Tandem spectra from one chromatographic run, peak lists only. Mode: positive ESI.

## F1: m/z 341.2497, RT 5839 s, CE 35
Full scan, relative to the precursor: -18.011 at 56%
masses = [96.949,126.860,143.024,161.147,211.117,225.096,323.339]
heights = [34,36,78,64,118,28,999]

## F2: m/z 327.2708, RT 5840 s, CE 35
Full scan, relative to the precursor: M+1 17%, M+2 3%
masses = [110.979,130.105,142.948,213.117,214.070,227.249,228.200,250.277,279.278,281.725,292.238,296.983,309.349,310.259]
heights = [23,30,26,37,90,24,45,61,31,23,26,31,141,999]

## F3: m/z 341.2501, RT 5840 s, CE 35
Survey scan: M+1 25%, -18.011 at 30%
masses = [143.063,169.068,211.057,241.069,245.262,247.277,251.271,313.384,323.354,326.148]
heights = [21,27,44,25,28,21,20,20,999,25]

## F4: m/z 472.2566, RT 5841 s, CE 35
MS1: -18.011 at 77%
masses = [148.985,194.979,227.160,330.805,356.219,366.275,375.274,382.303,387.272,390.663,401.494,403.287,409.118,417.188,423.142,426.219,428.396,431.053,436.262,437.421,447.976,453.888]
heights = [104,76,101,101,98,70,69,205,79,74,78,104,81,120,117,236,122,152,67,158,85,999]

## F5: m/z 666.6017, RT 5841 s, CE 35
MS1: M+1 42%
masses = [389.725,402.978,439.403,441.206,463.419,467.570,478.361,509.219,521.576,536.227,553.364,569.051,573.805,593.691,607.946,622.255,623.571,630.736,631.703,639.731,649.547,650.298]
heights = [483,170,173,127,130,68,105,212,193,134,208,186,153,57,120,192,96,115,127,175,999,52]

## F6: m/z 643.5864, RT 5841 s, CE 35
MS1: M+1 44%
masses = [324.080,339.081,373.006,394.099,414.890,430.920,446.952,459.505,498.322,522.151,530.395,539.395,541.878,559.659,576.688,597.826,600.277,608.240,609.633,626.206,627.379,628.073]
heights = [102,133,208,446,188,368,188,372,114,202,171,293,414,222,685,94,331,384,952,534,999,305]

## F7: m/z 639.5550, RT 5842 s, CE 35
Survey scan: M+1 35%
masses = [191.081,204.913,219.079,221.098,242.921,305.187,317.093,331.103,349.311,359.397,373.265,386.985,389.319,399.108,406.937,455.387,563.129,569.745,581.412,611.621,621.391,622.069]
heights = [115,90,90,124,21,127,244,61,50,23,62,283,999,39,431,142,72,26,90,483,717,164]

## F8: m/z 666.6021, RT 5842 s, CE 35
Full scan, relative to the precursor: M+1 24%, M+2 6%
masses = [223.077,250.293,308.880,385.036,417.985,434.509,439.367,468.904,471.697,495.087,520.879,539.558,565.167,583.879,611.273,617.626,621.455,623.151,626.534,631.559,649.482,650.481]
heights = [105,41,26,34,55,35,139,38,87,28,21,50,42,37,126,30,89,57,32,147,999,220]

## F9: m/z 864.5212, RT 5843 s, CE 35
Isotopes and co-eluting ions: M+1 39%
masses = [401.299,441.304,523.442,568.807,593.349,611.079,618.305,626.397,636.877,743.316,758.981,759.664,774.254,823.199,847.299]
heights = [21,44,63,38,93,99,49,45,70,404,110,106,68,151,999]

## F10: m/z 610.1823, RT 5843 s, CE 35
masses = [251.018,267.147,281.207,297.207,302.140,327.202,355.160,390.663,401.443,450.869,531.551,534.313,547.355,565.158,574.508,577.137,582.517,591.462,592.539,593.584]
heights = [38,112,87,34,20,25,999,23,30,50,25,28,34,28,28,68,41,188,136,30]

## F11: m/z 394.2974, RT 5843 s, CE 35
masses = [208.034,208.758,223.057,239.293,240.188,257.213,258.012,261.302,279.138,306.320,308.180,321.298,326.929,341.385,343.135,344.843,348.746,358.443,359.240,363.053,376.427,377.181]
heights = [230,58,114,151,72,140,25,115,34,90,80,67,166,78,103,129,237,175,77,185,999,511]

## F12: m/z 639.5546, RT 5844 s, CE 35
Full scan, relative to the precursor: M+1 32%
masses = [305.354,313.897,329.356,345.270,369.403,371.238,387.124,389.286,406.978,427.731,446.467,469.061,493.323,511.264,514.301,553.874,563.094,591.354,596.182,611.509,621.467,622.195]
heights = [108,38,57,149,106,253,340,999,358,50,35,35,45,44,126,76,57,36,44,183,529,90]

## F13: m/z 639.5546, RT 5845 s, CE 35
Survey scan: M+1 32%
masses = [205.237,370.143,371.364,373.362,387.302,388.037,389.329,390.363,408.223,425.008,437.732,443.842,561.435,577.825,590.885,598.608,605.608,609.300,611.583,612.466,621.799,622.542]
heights = [138,222,152,139,272,254,361,578,111,108,125,273,103,103,117,102,242,128,389,238,353,999]

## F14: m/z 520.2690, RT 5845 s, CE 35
masses = [293.125,369.189,471.194,489.175,502.419]
heights = [24,111,30,999,51]

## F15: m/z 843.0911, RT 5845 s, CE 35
masses = [223.189,239.839,329.750,430.938,474.042,521.692,587.576,742.981,744.744,753.235,758.341,798.719,824.814,825.961]
heights = [669,284,834,273,210,999,929,704,334,830,717,452,432,622]

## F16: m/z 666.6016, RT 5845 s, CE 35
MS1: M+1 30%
masses = [208.221,226.179,399.407,413.361,417.275,429.182,439.502,441.759,469.498,523.560,526.752,571.471,592.908,600.178,609.443,618.921,624.039,625.752,631.403,636.414,649.423,650.499]
heights = [46,54,81,149,71,49,208,53,252,56,45,55,104,55,89,57,122,59,67,44,999,399]

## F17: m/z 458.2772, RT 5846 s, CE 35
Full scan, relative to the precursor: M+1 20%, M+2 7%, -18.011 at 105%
masses = [157.004,191.102,205.979,265.281,275.096,276.348,281.343,315.196,330.224,365.685,370.038,389.414,408.178,409.246,412.317,416.155,422.369,426.823,427.512,431.086,440.295,441.227]
heights = [140,132,76,65,74,75,61,140,174,100,66,69,140,260,97,62,115,202,93,66,999,305]

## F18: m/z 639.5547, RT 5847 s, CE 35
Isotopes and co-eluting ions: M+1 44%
masses = [189.094,201.839,205.215,246.978,249.300,302.904,369.259,370.991,387.300,389.264,406.434,407.108,478.328,483.228,511.385,517.330,545.460,598.530,611.175,611.805,621.020,621.687]
heights = [113,45,53,46,87,52,59,102,401,999,76,463,92,74,55,59,156,64,157,123,154,517]

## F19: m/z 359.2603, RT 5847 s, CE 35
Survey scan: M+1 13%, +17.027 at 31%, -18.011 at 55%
masses = [233.229,246.928,251.278,253.307,265.180,315.356,323.082,341.250]
heights = [39,27,290,24,130,28,50,999]

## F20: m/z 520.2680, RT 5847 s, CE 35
masses = [263.039,293.179,367.234,369.170,383.056,477.311,489.165]
heights = [21,33,21,93,71,21,999]

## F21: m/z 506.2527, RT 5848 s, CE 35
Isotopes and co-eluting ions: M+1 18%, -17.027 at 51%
masses = [149.181,254.935,264.823,299.256,378.392,431.296,460.192,465.313,471.020,475.161,486.075,487.571,488.425,489.150]
heights = [22,37,42,29,56,29,33,52,21,24,28,101,192,999]

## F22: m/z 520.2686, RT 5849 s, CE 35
masses = [369.034,383.243,489.156]
heights = [92,43,999]

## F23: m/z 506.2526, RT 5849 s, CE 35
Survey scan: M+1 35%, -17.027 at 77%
masses = [237.141,295.142,300.891,325.021,419.236,450.257,457.122,463.460,464.439,474.209,479.174,487.232,489.281]
heights = [51,29,36,44,25,21,36,21,40,98,25,72,999]

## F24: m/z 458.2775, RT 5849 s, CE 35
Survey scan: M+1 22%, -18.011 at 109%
masses = [134.981,166.994,187.119,194.193,203.165,206.050,207.177,245.306,267.197,293.090,297.140,315.192,325.253,339.247,401.032,404.375,409.105,422.189,427.255,439.113,440.240,441.310]
heights = [123,48,75,162,82,78,110,62,58,46,78,52,48,125,119,78,172,201,486,89,999,331]

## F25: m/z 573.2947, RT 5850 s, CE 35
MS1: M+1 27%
masses = [359.227,369.241,383.139,452.665,478.521,488.556,489.208,505.565,523.101,554.979]
heights = [36,21,24,20,28,43,999,34,40,48]

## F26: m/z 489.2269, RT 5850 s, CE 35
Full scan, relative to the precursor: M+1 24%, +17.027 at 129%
masses = [178.980,207.085,229.230,231.126,233.083,246.900,262.963,264.843,293.087,327.931,367.364,369.177,383.095,397.154,406.995,409.332,431.476,443.371,453.279,471.041,471.651,472.270]
heights = [97,107,108,222,91,183,118,321,681,113,109,839,999,97,94,116,97,405,116,487,403,191]

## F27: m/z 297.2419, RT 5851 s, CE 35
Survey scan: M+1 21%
masses = [138.903,178.914,197.011,211.102,221.278,239.213,253.131,255.283,261.152,279.127]
heights = [99,20,125,32,27,213,60,25,28,999]

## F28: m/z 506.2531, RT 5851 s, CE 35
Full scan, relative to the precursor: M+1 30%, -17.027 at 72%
masses = [283.057,293.044,369.321,386.476,406.362,433.759,457.247,471.165,488.150,489.240]
heights = [25,27,48,30,29,23,31,29,113,999]

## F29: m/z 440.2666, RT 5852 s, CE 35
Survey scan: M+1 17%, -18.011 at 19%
masses = [129.080,132.977,161.196,166.962,207.229,245.301,249.001,263.244,281.116,315.312,353.308,357.219,372.379,373.123,386.941,404.942,406.224,412.812,421.378,422.258,423.288,425.363]
heights = [88,161,96,111,105,113,94,116,165,80,244,90,103,154,191,219,112,144,212,999,326,114]

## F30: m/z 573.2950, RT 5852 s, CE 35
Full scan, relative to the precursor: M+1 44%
masses = [319.092,360.131,369.088,383.355,432.477,448.907,466.977,468.442,489.217,513.845,526.809,546.450,555.381]
heights = [38,29,104,82,48,70,25,38,999,58,45,30,71]

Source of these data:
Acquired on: LTQ-FT (Thermo Fisher Scientific)
This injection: blank or medium control
Title: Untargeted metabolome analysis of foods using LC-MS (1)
